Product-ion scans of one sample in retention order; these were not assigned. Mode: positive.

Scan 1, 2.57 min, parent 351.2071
313.180: 18
297.183: 15
279.171: 15
268.173: 18
267.169: 100
265.159: 29
235.181: 14
233.164: 11
223.175: 34
221.157: 25
216.155: 27
188.117: 33
176.132: 24
170.101: 17
168.088: 12
164.127: 30
128.090: 12
126.108: 62

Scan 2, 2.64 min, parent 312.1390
276.125: 12
274.165: 14
274.136: 9
230.112: 10
229.106: 18
228.099: 100
219.153: 9
200.114: 24
182.090: 16
180.100: 13
176.096: 11
164.097: 10
154.067: 8
139.100: 11
133.050: 12
127.057: 15
110.078: 11
102.069: 12

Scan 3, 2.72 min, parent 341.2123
325.197: 4
322.157: 4
257.117: 4
256.113: 4
245.159: 10
244.161: 100
227.138: 9
200.080: 4
190.101: 6
180.102: 5
160.095: 6
147.095: 44
144.086: 7
130.067: 22
116.084: 5
101.083: 6

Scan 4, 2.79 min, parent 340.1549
322.159: 34
304.144: 35
276.144: 19
258.130: 34
256.115: 71
244.161: 100
227.131: 13
210.106: 29
190.093: 21
188.115: 14
178.094: 18
172.083: 30
164.091: 14
148.096: 15
147.094: 45
144.085: 20
130.065: 13
114.071: 13

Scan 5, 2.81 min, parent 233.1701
218.126: 5
217.139: 16
207.150: 13
189.142: 5
166.082: 8
162.123: 20
149.090: 5
137.090: 6
110.086: 100

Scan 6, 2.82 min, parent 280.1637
263.165: 7
262.163: 27
245.155: 9
244.150: 40
234.170: 5
217.153: 6
216.152: 100
199.143: 4
198.138: 29
196.121: 8
164.128: 4
161.090: 8
156.129: 4
154.106: 13
143.077: 7
130.104: 8
127.054: 4
114.105: 6

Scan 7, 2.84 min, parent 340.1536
322.157: 52
304.147: 63
276.145: 41
258.130: 55
256.116: 100
244.161: 69
240.118: 18
238.104: 22
210.102: 68
178.096: 35
161.088: 35
147.094: 44
144.083: 25
132.084: 19
130.068: 17
126.070: 18
122.077: 16
97.042: 24

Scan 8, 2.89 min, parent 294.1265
276.125: 45
250.119: 12
248.126: 28
230.114: 40
212.157: 14
200.117: 64
184.082: 16
164.125: 16
164.092: 23
161.088: 21
156.093: 15
150.077: 13
144.080: 14
143.078: 12
134.082: 16
133.049: 100
127.053: 12
112.054: 12

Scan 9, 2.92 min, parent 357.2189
340.209: 19
315.215: 17
298.182: 16
269.200: 14
244.159: 10
229.159: 29
211.147: 10
187.137: 16
175.140: 41
158.112: 100
155.102: 70
127.102: 31
116.085: 24
115.100: 19
114.082: 10
112.102: 11
110.078: 12
102.071: 11

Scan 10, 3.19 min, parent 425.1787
389.172: 23
341.145: 100
327.170: 21
325.147: 18
323.130: 20
305.177: 16
297.145: 26
295.134: 23
263.122: 21
217.116: 29
200.084: 29
198.100: 24
194.069: 31
180.090: 25
162.075: 15
150.076: 67
148.079: 25
130.065: 17

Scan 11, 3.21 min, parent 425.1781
389.170: 59
342.144: 13
341.143: 100
327.165: 60
325.150: 17
309.149: 20
297.150: 32
263.984: 15
217.114: 25
194.070: 38
178.071: 14
172.082: 13
168.087: 14
162.076: 32
150.073: 27
148.082: 24
130.068: 24
108.058: 15

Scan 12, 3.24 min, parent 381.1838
361.212: 12
345.174: 17
309.147: 17
298.150: 20
297.150: 25
281.152: 14
239.101: 12
238.098: 18
208.090: 55
203.099: 12
202.098: 100
194.116: 16
174.091: 14
156.086: 42
154.071: 11
132.119: 13
127.051: 11
119.060: 11

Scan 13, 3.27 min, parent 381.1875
345.174: 24
327.164: 15
297.139: 50
295.167: 24
265.156: 20
238.106: 26
217.125: 16
212.120: 14
208.086: 65
202.097: 100
192.090: 21
176.096: 17
158.099: 16
156.087: 66
154.103: 24
144.088: 15
142.067: 26
110.076: 15

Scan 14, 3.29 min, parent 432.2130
396.198: 4
337.203: 5
317.177: 4
232.176: 5
224.106: 6
191.113: 5
190.108: 7
189.112: 100
173.078: 39
171.099: 4
155.062: 4
145.081: 15
129.117: 6
115.102: 5
112.103: 4

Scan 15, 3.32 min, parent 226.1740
210.161: 16
209.155: 89
202.996: 4
184.974: 6
181.158: 22
166.966: 5
156.099: 6
155.095: 9
154.094: 58
153.078: 6
141.087: 5
126.086: 5
125.112: 8
125.087: 100
112.091: 12

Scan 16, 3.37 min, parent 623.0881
559.100: 6
558.094: 31
541.085: 14
540.080: 100
479.053: 5
478.057: 44
476.060: 25
458.045: 6
456.052: 19
416.029: 15
414.035: 17
394.026: 20
354.005: 5
352.009: 12
332.001: 13
330.003: 5
289.987: 9
269.974: 5

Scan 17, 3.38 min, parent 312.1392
277.128: 28
276.127: 100
248.131: 51
230.116: 34
228.102: 18
220.115: 13
212.108: 20
200.120: 33
184.088: 20
164.095: 28
162.078: 49
161.091: 20
154.068: 10
150.080: 10
143.077: 20
140.090: 11
133.050: 52
132.121: 11

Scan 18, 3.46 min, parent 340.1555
322.157: 58
304.145: 52
276.144: 21
258.130: 45
257.117: 18
256.116: 100
240.125: 17
210.102: 48
190.100: 29
178.099: 52
176.105: 21
170.108: 20
163.085: 18
161.089: 28
127.057: 19
122.077: 28
114.070: 16
110.085: 25

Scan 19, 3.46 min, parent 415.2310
380.204: 35
301.189: 30
286.183: 24
269.159: 31
244.158: 69
227.132: 29
226.148: 40
213.118: 100
189.112: 52
175.142: 93
171.097: 61
167.109: 54
158.112: 83
155.098: 24
127.104: 34
116.084: 24
115.102: 22
112.101: 25

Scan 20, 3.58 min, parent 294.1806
276.183: 18
258.168: 33
231.176: 14
230.170: 100
212.157: 55
210.140: 30
198.141: 11
194.142: 13
186.136: 13
161.089: 10
158.137: 12
156.122: 8
140.124: 23
136.096: 11
128.124: 13
112.128: 9
110.076: 9
96.055: 12

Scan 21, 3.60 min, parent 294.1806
276.181: 11
258.165: 30
246.127: 8
231.178: 7
230.169: 100
213.163: 8
212.155: 43
210.143: 15
198.140: 9
194.139: 8
186.137: 17
158.136: 14
156.088: 7
152.128: 26
144.086: 9
140.130: 11
124.129: 8
110.089: 8

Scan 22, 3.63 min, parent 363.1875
183.109: 6
182.105: 46
166.078: 7
165.077: 82
147.064: 15
137.096: 12
136.093: 100
123.060: 24
119.064: 17
95.062: 4

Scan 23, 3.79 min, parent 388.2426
353.231: 8
352.239: 9
334.216: 8
316.208: 13
305.213: 26
304.205: 63
226.186: 8
209.156: 58
207.176: 6
207.139: 48
191.144: 6
183.137: 7
180.146: 13
179.140: 100
175.140: 6
167.113: 9
162.113: 8
125.087: 14

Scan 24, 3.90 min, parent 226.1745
212.974: 5
210.160: 14
209.157: 100
181.157: 7
154.094: 26
153.084: 6
136.130: 4
130.948: 4
126.094: 8
125.087: 42

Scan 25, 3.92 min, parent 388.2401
370.247: 5
352.240: 5
334.223: 24
317.210: 4
316.205: 8
305.209: 24
304.206: 100
226.184: 5
209.155: 55
207.140: 36
180.144: 10
179.142: 93
125.088: 18

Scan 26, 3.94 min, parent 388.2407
370.244: 6
352.233: 6
334.223: 17
316.208: 12
305.210: 15
304.207: 100
268.203: 4
226.184: 11
210.161: 6
209.155: 59
208.142: 6
207.140: 37
180.144: 9
179.141: 85
125.087: 17

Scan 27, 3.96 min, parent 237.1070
235.140: 5
228.954: 6
203.104: 5
201.097: 5
192.938: 5
190.984: 5
185.949: 6
175.151: 4
166.109: 5
164.092: 6
164.059: 5
159.091: 5
148.056: 12
147.079: 14
146.079: 100
130.080: 5
128.946: 5
128.062: 11

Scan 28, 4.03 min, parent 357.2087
286.186: 21
269.171: 10
244.163: 35
227.128: 11
220.041: 8
209.126: 10
208.105: 9
203.133: 9
188.131: 13
187.131: 100
181.117: 15
171.098: 27
164.125: 9
155.102: 23
143.095: 11
127.106: 34
119.078: 12
110.086: 10

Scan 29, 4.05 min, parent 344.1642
326.167: 25
308.152: 46
280.155: 100
262.143: 40
260.133: 43
245.144: 30
214.115: 21
202.110: 32
190.112: 18
165.075: 58
152.077: 31
148.095: 30
147.063: 36
136.094: 46
135.083: 34
123.061: 65
119.064: 30
107.064: 39

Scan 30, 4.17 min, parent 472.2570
344.221: 31
343.219: 100
312.160: 19
308.181: 35
251.147: 47
240.180: 51
215.147: 37
209.123: 58
206.123: 25
205.109: 76
187.096: 55
181.122: 29
148.082: 27
140.100: 22
130.069: 32
115.101: 31
112.102: 43
102.067: 21

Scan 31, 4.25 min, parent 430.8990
350.940: 12
334.205: 14
332.927: 9
288.978: 14
270.969: 100
257.184: 8
252.951: 55
234.940: 44
229.129: 8
224.169: 8
190.987: 20
187.132: 11
172.979: 11
160.140: 10
159.134: 31
155.100: 25
148.078: 14
136.945: 9

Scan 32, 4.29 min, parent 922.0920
533.299: 11
532.352: 12
529.132: 11
528.919: 18
528.121: 38
448.937: 19
431.138: 25
430.921: 100
430.130: 28
385.238: 14
374.222: 15
368.948: 17
350.933: 53
338.978: 13
332.932: 17
325.197: 11
245.115: 13
136.957: 13

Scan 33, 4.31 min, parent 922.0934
582.786: 9
574.865: 8
570.357: 11
528.906: 13
528.125: 10
479.054: 8
447.724: 7
447.042: 8
430.919: 100
430.133: 33
428.759: 8
415.987: 8
350.944: 62
332.935: 16
332.162: 7
328.108: 8
234.949: 7
196.983: 13

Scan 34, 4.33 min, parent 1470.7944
882.909: 11
784.922: 11
688.948: 5
687.093: 4
686.943: 23
588.945: 70
587.397: 4
492.966: 6
490.957: 84
447.040: 4
441.098: 4
392.969: 100
344.174: 6
326.172: 5
294.979: 75
294.193: 20
246.113: 4
196.985: 63

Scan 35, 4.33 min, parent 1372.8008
882.928: 6
784.937: 12
686.942: 27
643.014: 6
590.963: 7
588.951: 44
582.318: 7
539.089: 5
492.968: 10
490.962: 94
441.089: 10
392.971: 100
343.107: 7
294.982: 89
294.199: 26
293.032: 6
245.112: 17
196.988: 71

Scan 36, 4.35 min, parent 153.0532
153.055: 7
136.033: 39
111.052: 5
110.048: 100
108.039: 6

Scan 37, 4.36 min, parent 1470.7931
1176.878: 6
882.913: 10
784.927: 24
784.847: 5
686.946: 39
610.159: 5
588.951: 71
497.290: 5
491.974: 6
490.958: 78
394.971: 11
392.970: 83
343.105: 13
294.981: 100
294.202: 11
279.082: 8
197.158: 5
196.988: 76

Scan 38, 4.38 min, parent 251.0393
203.811: 4
186.099: 6
170.123: 4
158.150: 7
154.045: 29
153.060: 100
142.145: 5
136.030: 11
135.139: 6
128.068: 5
124.054: 5
112.038: 8
111.051: 11
110.049: 64

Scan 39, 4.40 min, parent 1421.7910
1078.901: 8
980.918: 14
882.927: 14
784.926: 15
735.093: 5
686.938: 15
588.956: 44
490.959: 36
447.031: 14
441.090: 8
392.969: 60
349.037: 9
346.199: 5
344.186: 16
343.102: 7
294.979: 100
251.047: 7
196.988: 79

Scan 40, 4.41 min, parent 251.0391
157.088: 4
155.105: 6
155.052: 6
154.046: 41
153.061: 100
137.044: 5
137.030: 4
136.940: 5
136.036: 10
128.068: 5
110.087: 7
110.049: 25
101.070: 5

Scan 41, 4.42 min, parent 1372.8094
882.913: 6
784.936: 7
686.936: 23
588.946: 37
490.956: 61
392.968: 100
294.982: 77
294.197: 13
196.988: 51

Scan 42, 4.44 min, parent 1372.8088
882.918: 5
784.925: 9
686.940: 21
590.940: 5
588.950: 44
490.959: 80
392.971: 100
296.981: 5
294.978: 76
294.193: 12
196.988: 65

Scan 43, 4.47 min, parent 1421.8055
1176.910: 6
980.907: 8
882.918: 19
784.934: 28
686.946: 16
588.945: 30
536.900: 6
492.963: 5
490.958: 35
447.034: 6
441.097: 5
392.971: 67
349.039: 5
344.188: 5
299.095: 4
294.975: 57
196.988: 100

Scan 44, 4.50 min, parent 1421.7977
1176.873: 6
980.889: 6
882.934: 13
882.895: 7
784.938: 17
686.943: 27
588.949: 26
588.843: 6
490.955: 64
462.234: 6
438.904: 8
394.977: 9
392.969: 62
344.184: 19
343.102: 6
294.976: 100
251.050: 8
196.988: 92

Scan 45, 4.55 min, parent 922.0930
790.123: 10
627.038: 7
528.908: 13
528.119: 24
480.769: 9
445.888: 8
430.920: 100
430.245: 9
430.142: 19
429.736: 8
354.049: 8
350.941: 61
332.929: 21
317.193: 10
294.196: 8
270.960: 12
236.949: 8
218.969: 13

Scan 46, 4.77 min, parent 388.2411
371.258: 8
352.237: 12
334.222: 34
316.216: 8
304.207: 99
239.189: 9
238.186: 59
226.189: 17
221.153: 10
210.164: 10
209.156: 89
208.148: 10
207.141: 100
193.119: 7
181.156: 7
179.143: 82
153.087: 9
98.997: 8

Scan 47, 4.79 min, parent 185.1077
183.099: 24
170.094: 17
165.081: 25
158.124: 22
157.121: 100
142.105: 22
139.100: 21
124.080: 22
122.082: 22
119.074: 17
114.070: 90
112.089: 20
111.106: 42
106.079: 21
99.070: 32
97.080: 31
95.080: 22

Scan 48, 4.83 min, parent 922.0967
629.989: 18
596.822: 16
532.845: 16
528.908: 33
528.128: 21
446.098: 19
445.888: 74
434.137: 15
431.140: 23
430.915: 100
430.144: 17
416.918: 22
366.364: 21
365.915: 30
350.949: 49
348.823: 16
339.084: 20
234.956: 20

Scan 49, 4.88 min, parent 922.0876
613.206: 16
607.393: 17
528.923: 27
526.792: 19
525.863: 15
448.135: 16
445.881: 31
436.157: 15
430.920: 100
430.138: 24
418.715: 18
365.910: 19
350.939: 54
332.943: 20
331.157: 15
218.969: 16
212.947: 15
143.120: 15

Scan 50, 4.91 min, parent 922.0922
822.466: 24
807.396: 20
716.414: 20
578.818: 18
530.297: 24
528.923: 23
454.947: 22
448.928: 25
445.884: 61
430.915: 100
430.138: 30
429.079: 21
350.943: 49
339.079: 28
332.926: 33
320.979: 19
218.978: 22
136.959: 23

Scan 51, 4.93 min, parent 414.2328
339.219: 13
301.186: 10
280.127: 9
256.978: 16
254.990: 21
244.164: 30
240.131: 13
226.149: 16
174.111: 9
171.097: 42
169.117: 9
164.105: 8
155.102: 9
149.078: 20
143.103: 10
141.120: 19
139.000: 10
120.981: 100

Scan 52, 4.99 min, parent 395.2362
359.230: 11
312.204: 11
311.192: 18
270.966: 11
249.917: 7
231.178: 7
230.172: 68
212.151: 7
199.097: 8
196.160: 16
195.137: 7
194.143: 16
188.094: 8
165.134: 8
164.128: 14
128.126: 8
120.089: 7
98.997: 100

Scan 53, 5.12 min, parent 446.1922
315.154: 10
314.153: 38
296.139: 12
285.933: 16
278.121: 13
270.968: 5
267.924: 13
261.114: 10
260.115: 5
249.901: 12
237.160: 5
230.099: 5
194.092: 38
176.079: 21
153.080: 10
152.076: 100
136.946: 6
127.056: 5

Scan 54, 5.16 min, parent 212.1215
209.004: 6
195.099: 13
183.167: 4
173.102: 4
172.975: 4
172.937: 6
168.098: 4
166.968: 5
164.127: 6
153.086: 10
139.103: 4
137.041: 6
126.092: 10
126.067: 5
125.088: 100
96.959: 9

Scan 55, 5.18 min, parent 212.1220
202.997: 11
195.102: 24
186.971: 5
185.138: 6
176.929: 7
170.933: 5
155.088: 4
154.096: 6
153.089: 13
148.953: 4
138.071: 6
128.078: 6
126.092: 10
125.086: 100
123.049: 4
119.099: 4
114.967: 5
98.997: 6

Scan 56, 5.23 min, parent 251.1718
235.159: 10
234.149: 10
224.193: 5
223.199: 5
223.179: 5
206.156: 5
192.096: 5
179.163: 4
178.158: 35
166.084: 5
140.111: 4
138.086: 4
125.087: 5
121.054: 7
111.089: 9
110.086: 100
95.075: 5
95.054: 4

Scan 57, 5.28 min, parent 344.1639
326.169: 24
308.156: 39
281.158: 18
280.156: 100
262.145: 13
244.164: 12
194.105: 16
165.077: 37
161.091: 17
152.076: 16
149.097: 16
148.095: 84
147.061: 16
146.077: 17
136.093: 19
123.062: 20
119.067: 18
107.064: 23

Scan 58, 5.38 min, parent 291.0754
276.183: 22
258.170: 44
248.181: 7
238.100: 7
230.171: 100
212.156: 31
210.142: 10
190.982: 7
170.138: 7
164.126: 14
161.095: 6
144.120: 13
143.078: 11
139.056: 17
132.117: 8
116.125: 6
111.060: 11
97.043: 10

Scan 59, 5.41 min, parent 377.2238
359.229: 14
342.214: 19
341.215: 100
313.171: 7
300.095: 8
297.188: 10
291.170: 9
233.160: 8
232.162: 9
215.166: 17
214.136: 44
196.193: 8
196.123: 32
178.111: 15
149.082: 13
142.107: 7
115.051: 7
110.074: 7

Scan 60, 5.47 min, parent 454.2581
436.266: 9
401.238: 11
400.245: 38
382.230: 20
371.230: 27
370.227: 98
276.181: 14
275.175: 21
273.163: 28
247.175: 15
246.164: 24
245.161: 100
238.109: 8
229.151: 10
227.133: 10
208.085: 11
191.136: 9
136.092: 17

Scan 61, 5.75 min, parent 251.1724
223.187: 12
209.138: 4
205.171: 8
185.086: 5
179.164: 6
178.157: 40
153.118: 7
148.048: 5
141.085: 4
140.094: 5
123.118: 5
123.058: 5
111.089: 20
110.086: 100

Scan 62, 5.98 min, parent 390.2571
388.262: 17
354.247: 11
316.202: 14
307.230: 24
306.220: 48
304.198: 33
239.186: 13
238.187: 100
211.171: 46
209.156: 82
208.142: 15
207.140: 40
183.177: 24
182.165: 14
181.161: 38
179.144: 57
127.106: 16
112.085: 11

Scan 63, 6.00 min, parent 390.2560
388.260: 18
352.242: 9
306.225: 53
304.216: 31
286.175: 14
240.204: 10
239.193: 17
238.188: 100
211.173: 25
210.168: 15
209.155: 82
207.142: 26
183.174: 8
181.159: 36
180.138: 17
179.142: 37
143.139: 14
127.103: 17

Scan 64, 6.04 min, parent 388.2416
372.265: 7
370.243: 8
336.237: 8
318.218: 10
306.221: 40
304.208: 38
287.199: 7
280.176: 7
239.191: 20
238.186: 100
211.173: 21
210.160: 17
209.157: 72
207.142: 23
181.158: 27
179.141: 48
162.087: 11
112.068: 13

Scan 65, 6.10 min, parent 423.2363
387.232: 58
369.222: 35
339.205: 94
338.194: 13
293.194: 16
261.181: 19
256.119: 14
231.171: 38
230.173: 100
216.116: 29
212.156: 50
210.142: 16
196.166: 37
194.136: 14
168.128: 18
164.129: 58
148.083: 24
130.065: 13

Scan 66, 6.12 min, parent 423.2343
405.242: 16
387.232: 47
369.217: 17
340.211: 15
339.202: 100
274.131: 10
261.188: 6
231.175: 13
230.171: 95
226.100: 15
217.119: 6
212.158: 36
210.142: 8
196.159: 24
164.129: 51
148.081: 8
142.069: 11
102.070: 8

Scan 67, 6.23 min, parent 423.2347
405.245: 12
388.235: 8
387.232: 30
369.219: 23
340.205: 16
339.203: 100
274.133: 10
261.176: 9
230.171: 85
226.105: 15
216.115: 14
212.157: 33
196.161: 17
194.145: 21
168.126: 9
165.129: 9
164.129: 41
148.078: 8

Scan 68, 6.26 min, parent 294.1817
276.181: 31
259.169: 14
258.167: 41
230.171: 100
214.150: 6
213.159: 8
212.159: 24
202.134: 5
202.094: 5
182.113: 6
170.138: 10
168.126: 11
162.098: 8
161.094: 25
156.088: 6
143.078: 12
127.059: 6
112.052: 7

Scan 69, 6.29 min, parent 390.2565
388.252: 10
336.240: 11
318.223: 14
307.225: 15
306.224: 76
305.211: 9
304.201: 12
239.193: 21
238.188: 100
211.173: 26
210.161: 10
209.160: 58
207.142: 11
183.174: 13
182.161: 12
181.157: 45
180.142: 11
179.143: 19

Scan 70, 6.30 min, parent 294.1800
278.217: 10
277.186: 10
276.173: 24
258.168: 62
247.163: 9
231.175: 34
230.173: 100
227.124: 11
214.169: 12
212.158: 27
169.129: 12
168.125: 23
161.095: 14
143.074: 16
138.070: 10
130.065: 10
112.057: 14
97.044: 9

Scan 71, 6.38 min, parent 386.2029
357.284: 9
334.229: 23
306.092: 12
304.207: 33
297.694: 9
268.200: 9
244.169: 9
238.187: 100
209.160: 80
207.143: 35
179.138: 30
173.078: 9
163.111: 13
162.088: 15
161.086: 10
141.124: 8
133.099: 10
127.105: 16

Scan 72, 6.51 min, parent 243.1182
227.083: 4
225.118: 24
198.120: 10
197.120: 100
179.115: 5
169.120: 7
141.085: 21
132.082: 8

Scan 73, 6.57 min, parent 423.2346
388.228: 19
387.233: 61
369.218: 24
340.200: 27
339.205: 76
338.207: 17
337.188: 53
305.191: 32
293.192: 18
274.131: 23
231.180: 24
230.173: 100
216.115: 24
212.157: 58
196.162: 40
195.138: 31
164.129: 33
155.105: 28

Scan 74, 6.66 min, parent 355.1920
335.182: 6
309.045: 7
277.161: 6
225.114: 9
211.134: 10
201.115: 91
194.129: 8
192.043: 6
190.986: 6
183.178: 10
183.102: 13
156.109: 11
155.102: 100
155.062: 6
147.094: 10
136.092: 11
129.122: 6
127.100: 11

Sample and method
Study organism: Colostethus panamansis
Instrument: maXis
Study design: Bacterial isolates cultured from the skin of Panamanian rocket frogs were extracted and profiled by LC-MS/MS to map metabolites onto a 3D frog model. Isolates come from dorsal and ventral body regions of four frogs. Controls include an R2A medium blank and pure compounds.
Sample: setting: dorsal skin; medium: R2A broth; extract: ethyl acetate
Title: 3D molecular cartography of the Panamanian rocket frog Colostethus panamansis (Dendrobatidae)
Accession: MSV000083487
